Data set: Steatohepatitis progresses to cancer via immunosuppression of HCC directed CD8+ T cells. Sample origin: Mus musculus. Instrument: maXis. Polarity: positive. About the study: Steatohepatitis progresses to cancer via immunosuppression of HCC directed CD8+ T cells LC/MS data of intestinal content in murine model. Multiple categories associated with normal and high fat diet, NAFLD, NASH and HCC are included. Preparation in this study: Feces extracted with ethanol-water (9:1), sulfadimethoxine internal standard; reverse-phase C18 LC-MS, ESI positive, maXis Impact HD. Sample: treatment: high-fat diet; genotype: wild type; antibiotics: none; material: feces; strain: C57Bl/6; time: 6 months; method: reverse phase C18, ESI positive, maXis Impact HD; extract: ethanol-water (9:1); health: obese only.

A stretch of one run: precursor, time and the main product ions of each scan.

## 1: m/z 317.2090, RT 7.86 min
strong (>30%): 317.207
medium (5-30%): 184.075 81.072 203.149 254.108 245.068 113.058 149.093 223.173 315.662 179.968 240.103 258.205 294.698 296.905 297.226 111.079 233.069 265.822 186.046 143.089 205.162

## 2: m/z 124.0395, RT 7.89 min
strong (>30%): 124.041
medium (5-30%): 115.966 90.015 84.965
weak (<5%): 102.959

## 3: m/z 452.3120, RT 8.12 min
strong (>30%): 452.310 280.301
medium (5-30%): 245.152 299.313 305.251 313.272 314.273 347.728 450.779 175.112 219.105 400.334 133.108 399.344 241.174
weak (<5%): 385.085 221.053 317.208 323.179 97.105 450.335 104.020

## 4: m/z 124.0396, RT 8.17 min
strong (>30%): 124.039
medium (5-30%): 99.951

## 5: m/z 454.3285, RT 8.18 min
strong (>30%): 452.314 162.022 280.302 454.332 180.030
medium (5-30%): 298.312 123.120 95.084 378.287 155.012 120.011 411.280 281.308 437.345 434.304 131.084 138.023 97.101 149.135 437.316 436.326 299.319

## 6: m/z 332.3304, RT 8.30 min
strong (>30%): 332.331
medium (5-30%): 240.098 91.056 240.272 184.077 109.100 315.273
weak (<5%): 253.085 210.920 206.168 296.910 300.152 241.274 277.225 117.072 205.155 247.130 123.118 137.094 229.111 244.079 284.176

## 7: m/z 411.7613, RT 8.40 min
strong (>30%): 411.762 85.030
medium (5-30%): 154.937 172.951 165.045 210.964 409.254 279.159 118.918 136.930 247.209 355.295 155.010 129.103 174.953 131.081 390.251 133.109 239.091 107.091 137.052 179.983

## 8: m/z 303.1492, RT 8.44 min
strong (>30%): 292.144 136.933 88.040 246.991 154.941 172.957 282.180
medium (5-30%): 283.152 210.966 118.920 284.116 156.950 135.925 213.980 228.975 259.993 158.038 195.968 202.169 270.160 300.177 301.116

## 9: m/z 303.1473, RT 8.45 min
strong (>30%): 88.040 291.170 299.671 228.978 154.941 198.966 172.953 292.141
medium (5-30%): 136.932 300.680 296.055 149.129 167.041 212.166 240.034 86.095 259.221 288.160 158.041 295.146 171.918 210.965

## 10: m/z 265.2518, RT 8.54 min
strong (>30%): 265.251 247.252
medium (5-30%): 135.117 235.161 213.075 212.141 241.018 249.094 224.147 174.002 201.059 239.072 259.121 95.088 165.144 213.160 111.079 181.056 218.137 112.027 191.180 223.103

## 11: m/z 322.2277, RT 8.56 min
strong (>30%): 322.228 320.229 285.244
medium (5-30%): 283.256 303.188 211.201 277.214 282.137 273.116 125.095 313.023 135.087 269.140 320.141 305.131 217.146 95.087 136.938 265.246 288.124 307.177 311.662

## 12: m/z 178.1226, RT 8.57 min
strong (>30%): 178.120
medium (5-30%): 153.933 155.073 91.056 142.979 119.045 146.982 136.920

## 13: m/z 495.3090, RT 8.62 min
strong (>30%): 155.010 229.046 495.305 173.021
medium (5-30%): 98.985 247.057 137.135
weak (<5%): 230.050 156.014 249.254 109.102 421.264 81.070 323.295 327.296 171.004 248.057 97.103 135.122 149.130 492.270 392.754

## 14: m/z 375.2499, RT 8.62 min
strong (>30%): 373.269 335.186 106.065 293.037 373.239 219.991 263.231 149.057 342.177 366.813 335.165 133.094 197.125 337.250 79.055 105.067 187.106 201.164 306.294 167.107 294.681 309.217

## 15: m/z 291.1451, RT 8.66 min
strong (>30%): 136.933 271.147
medium (5-30%): 131.089 118.920 97.103 120.937 210.985 251.136 202.002 261.819 125.050 154.943 175.954 282.159 253.074 107.085 193.014 210.965 170.904 172.951 264.161 269.885

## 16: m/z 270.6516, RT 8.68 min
strong (>30%): 154.940 136.928 172.954 262.143 210.968 195.140
medium (5-30%): 174.981 251.143 131.006 235.129 173.097 205.015 264.316 269.078 188.893 190.958 186.949 188.936 191.010

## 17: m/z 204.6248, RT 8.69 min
strong (>30%): 131.003 193.119 202.125 135.118 167.025
medium (5-30%): 149.132 149.007 184.110 121.100 164.986 95.088 81.071 202.100 97.100 127.111 131.984 79.056 109.102 110.105 150.137 163.033 154.122

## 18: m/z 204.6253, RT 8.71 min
strong (>30%): 131.001 193.117 149.013
medium (5-30%): 202.120 167.022 81.073 121.106 109.102 93.068 112.989 100.994 135.115 161.095 202.145 98.073 150.018 164.000 159.013
weak (<5%): 146.001 79.051 123.966 111.117

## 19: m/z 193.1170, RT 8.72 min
strong (>30%): 135.046 193.120 149.014 133.085 176.084 131.004 133.066 173.984 168.982 112.997 133.993 108.086 164.982 89.061

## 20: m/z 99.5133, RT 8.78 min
strong (>30%): 87.005 97.012
medium (5-30%): 96.010

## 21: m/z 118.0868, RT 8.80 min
strong (>30%): 118.086
weak (<5%): 94.945

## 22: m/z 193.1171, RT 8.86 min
strong (>30%): 135.043 193.115
medium (5-30%): 155.974 133.083 168.958 84.082 121.102 167.977 177.986 133.067 168.981 131.003 167.021 111.082 148.988 112.986 149.105 164.979 121.056 186.991

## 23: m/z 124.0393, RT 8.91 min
strong (>30%): 124.039
weak (<5%): 84.057

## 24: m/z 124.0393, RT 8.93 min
strong (>30%): 124.041
medium (5-30%): 115.962 111.017 113.964

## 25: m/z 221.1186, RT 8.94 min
strong (>30%): 221.120
medium (5-30%): 108.044 112.986 168.025 80.949 155.972 194.094 206.054 211.134 167.023 175.100 178.116 91.058 135.048 149.013 117.070 81.068 205.185 209.132 77.041 127.978 131.001

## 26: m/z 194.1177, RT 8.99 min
strong (>30%): 194.120
medium (5-30%): 135.040 127.963 136.050 149.003 109.102 159.948 154.972

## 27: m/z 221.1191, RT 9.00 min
strong (>30%): 221.119
medium (5-30%): 131.002 149.020 107.051 205.193 201.108 184.099 94.072 193.036 152.032 208.070 205.154 132.003 156.981 79.055 135.000 167.025 123.117 186.920

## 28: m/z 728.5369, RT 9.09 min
strong (>30%): 377.266 374.259
medium (5-30%): 551.397 374.759 551.898 378.270 552.401 243.143 375.262 337.204
weak (<5%): 131.002 197.118 319.195 552.896

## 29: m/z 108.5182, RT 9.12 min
strong (>30%): 87.003 96.010 98.011 78.004
medium (5-30%): 95.014 105.015 96.028 82.016

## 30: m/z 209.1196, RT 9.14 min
strong (>30%): 209.120
medium (5-30%): 131.003 149.011
weak (<5%): 156.097 150.067 113.027 151.024 174.995 181.106 147.115 172.107 133.101 157.098 149.129 163.096 168.988 125.096 162.026 143.993 206.129 91.057 145.990

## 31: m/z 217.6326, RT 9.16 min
strong (>30%): 197.118 206.125 131.002 149.012
medium (5-30%): 167.022 81.071 112.990 207.128 123.114 95.087 208.120 86.979 100.995 109.100
weak (<5%): 91.053 215.131 147.119 169.106 196.864 197.847 185.031 150.014

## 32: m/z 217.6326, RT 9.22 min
strong (>30%): 197.119 206.125 131.002 149.012
medium (5-30%): 95.088 167.021 81.071 123.119 196.827 121.109 135.114 137.010 133.105
weak (<5%): 134.110 132.005 138.137 163.151 177.096 197.808 98.978 147.114 215.112

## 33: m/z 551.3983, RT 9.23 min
strong (>30%): 374.260 374.761 145.085
medium (5-30%): 551.397 337.205 313.277 549.380 184.073 376.743 375.259 377.247 549.348 263.240 548.386 519.317 355.206 409.203 197.121 338.209 131.000 371.262 496.314

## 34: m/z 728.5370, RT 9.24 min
strong (>30%): 377.265
medium (5-30%): 374.260 378.274 551.392 184.075
weak (<5%): 726.439 371.257 551.895 631.428 368.657 377.215 676.746 234.112 339.206 649.454 725.384 316.703 183.099 340.291 341.057 277.216 367.284

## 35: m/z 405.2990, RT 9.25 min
strong (>30%): 405.303
medium (5-30%): 313.252 135.116 171.117 336.191 263.236 349.236 145.101 119.086 265.722 101.101 257.230 317.172 387.212 120.087 163.145 255.078 318.210 350.258 109.107 153.995 391.307

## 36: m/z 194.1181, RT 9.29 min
strong (>30%): 194.116
medium (5-30%): 135.038 159.004 163.095 182.807 169.964 182.214
weak (<5%): 176.097 159.136

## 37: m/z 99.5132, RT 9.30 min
strong (>30%): 97.011 87.005 88.004
medium (5-30%): 78.000 87.086 78.998 89.003 96.010

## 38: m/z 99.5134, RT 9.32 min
strong (>30%): 97.012 78.000 96.010
medium (5-30%): 91.013 88.006 87.006 97.097

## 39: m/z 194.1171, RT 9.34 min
strong (>30%): 194.116 135.044
medium (5-30%): 147.063 190.991 149.013 88.050 135.090
weak (<5%): 191.039 140.946 154.958

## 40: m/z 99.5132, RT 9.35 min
strong (>30%): 88.005 97.011 87.006
medium (5-30%): 92.989 88.022 96.013 98.007 93.103

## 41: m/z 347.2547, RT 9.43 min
strong (>30%): 347.255
medium (5-30%): 345.243 331.300 309.667 89.061 235.193 327.256 301.214 342.409 95.089 345.158 77.009 209.128 272.909 314.116 327.283 184.077 266.942 276.060 328.234 245.952 256.240

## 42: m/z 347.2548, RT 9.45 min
strong (>30%): 347.253
medium (5-30%): 327.254 331.218 231.145 223.050 95.085 313.765 332.226 151.146 313.199 138.103
weak (<5%): 209.138 300.198 305.177 326.143 338.252 338.741 275.954 107.089 327.763 181.117 182.159

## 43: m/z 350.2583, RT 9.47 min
strong (>30%): 350.259
medium (5-30%): 112.028 231.143 331.215 313.203 121.034 131.003 223.051 348.259
weak (<5%): 239.237 314.273 313.273 149.011 331.283 95.084 85.107 314.216 75.009 167.022 332.290 327.250 295.193

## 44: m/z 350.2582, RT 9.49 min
strong (>30%): 350.260
medium (5-30%): 112.030 223.048 231.145 313.206 131.003 348.257 313.277 331.218 295.192
weak (<5%): 109.100 332.288 331.288 239.241 314.273 95.084 149.013 167.024 331.180 122.033 348.214 102.024

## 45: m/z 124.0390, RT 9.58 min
strong (>30%): 124.038
medium (5-30%): 113.037 80.050 82.067 116.976 113.964
weak (<5%): 122.024

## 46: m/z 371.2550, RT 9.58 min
strong (>30%): 371.255
medium (5-30%): 311.289 350.257 231.217
weak (<5%): 132.098 313.263 331.218 337.164 359.776 171.035 327.216 334.283 344.735 80.950 107.083 359.256 369.317 268.265 369.228 210.033 249.078 293.182

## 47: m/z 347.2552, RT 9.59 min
strong (>30%): 347.255
medium (5-30%): 313.265 112.031 149.013 327.158 314.270 325.211 240.250 345.266 299.189 167.086
weak (<5%): 247.237 99.113 227.208 257.099 311.306 231.136 314.114 307.261 97.104 287.242 345.165

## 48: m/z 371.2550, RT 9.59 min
strong (>30%): 371.256
medium (5-30%): 350.256 350.762 331.218 310.207
weak (<5%): 221.227 313.205 231.134 97.067 283.261 245.149 188.964 346.888 356.166 280.077 369.013 351.264 231.070 240.234 351.313 211.028 250.172

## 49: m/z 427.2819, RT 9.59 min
strong (>30%): 427.282
medium (5-30%): 425.267
weak (<5%): 331.225 423.234 352.322 186.953 242.045 315.273 85.028 224.133 400.285 205.011 314.256 347.264 421.240 423.471 86.095 147.123 157.025 123.048 133.030 236.087

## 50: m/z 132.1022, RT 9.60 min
strong (>30%): 132.104 86.098
medium (5-30%): 118.961 116.969

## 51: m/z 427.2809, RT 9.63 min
strong (>30%): 427.285
medium (5-30%): 311.318 186.945 385.163 104.074 262.049 380.237 384.187 121.027 323.284 167.019 251.144 301.145 205.052 322.271 192.057 287.046 327.275 408.316 425.267 156.977 344.195

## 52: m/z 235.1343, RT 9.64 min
strong (>30%): 189.999 188.000 208.015 85.102 157.977 95.087
medium (5-30%): 191.995 169.974 164.984 99.118 158.981 83.088 137.962 160.977 143.973 94.073 175.987 193.004 190.040 201.111 210.005 131.959

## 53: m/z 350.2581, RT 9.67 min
strong (>30%): 350.263 313.205 332.305
medium (5-30%): 308.724 303.243 95.086 136.054 304.698 224.066 227.125 93.070 175.111 185.131 81.074 154.126 237.189 109.103 242.078 151.095 348.222 135.117 148.043

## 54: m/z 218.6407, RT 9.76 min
strong (>30%): 207.132 149.011 131.003
medium (5-30%): 217.106 167.023 109.099 95.086 83.087 121.099 81.071 207.098 93.072 125.093 197.121
weak (<5%): 123.116 149.131 213.141 97.103 163.110 132.006 210.935 134.991

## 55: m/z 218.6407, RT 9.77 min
strong (>30%): 207.133 149.012 217.106 131.001
medium (5-30%): 151.152 167.021 216.144 121.105 81.076 109.100 113.103 129.129 111.108 191.176 208.132 175.968 111.082 133.010 201.202 171.101 177.955 145.066

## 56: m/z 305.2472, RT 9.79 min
strong (>30%): 305.244
medium (5-30%): 221.152 207.139 121.103 95.083 175.111 245.223 108.090 149.092 181.126 287.232 202.895 193.125 157.103 161.131 212.233 208.139 85.068 137.135 177.122 226.023 157.894

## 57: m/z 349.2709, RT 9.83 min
strong (>30%): 349.269
medium (5-30%): 347.257 347.167
weak (<5%): 151.112 181.028 279.121 267.118 229.095 306.188 125.094 117.068 270.095 325.245 347.113 91.054 260.081 178.106 339.221 289.190 313.273

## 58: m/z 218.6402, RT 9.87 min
strong (>30%): 207.132
medium (5-30%): 149.010 131.001 167.020 198.128 121.101 217.105 216.145
weak (<5%): 95.086 81.071 207.076 123.121 161.122 112.991 108.092 125.096 111.047 153.125

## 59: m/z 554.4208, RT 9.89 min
strong (>30%): 376.274 376.775
medium (5-30%): 554.420 339.220 244.151 377.277 321.207
weak (<5%): 340.223 131.002 378.268 207.130 413.254 121.105 339.288 357.231 223.049 253.159 377.781

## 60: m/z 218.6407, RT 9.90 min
strong (>30%): 207.133 131.004 149.011
medium (5-30%): 217.101 208.133 198.124 135.119 167.025 112.993 121.103 83.086 216.142 217.129 153.124 185.032 181.174 187.047
weak (<5%): 149.134 81.070 93.069 109.100 205.024

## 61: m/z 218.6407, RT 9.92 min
strong (>30%): 207.132
medium (5-30%): 216.138 149.010 198.128 131.001 208.130 217.105
weak (<5%): 83.086 95.084 167.023 216.899 135.115 100.995 199.134 198.168 86.096 93.067 97.103 149.129 138.979 120.083 148.120

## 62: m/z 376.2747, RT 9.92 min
strong (>30%): 376.274
medium (5-30%): 339.219 321.209 265.254 357.296 149.012 266.255 112.034 339.291 131.003 83.088 223.045
weak (<5%): 95.088 322.217 357.235 121.026 156.048 298.251 358.301 218.136 97.099 153.112

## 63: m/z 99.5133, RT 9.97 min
strong (>30%): 97.010 77.999 87.991 98.010 79.999
medium (5-30%): 96.009
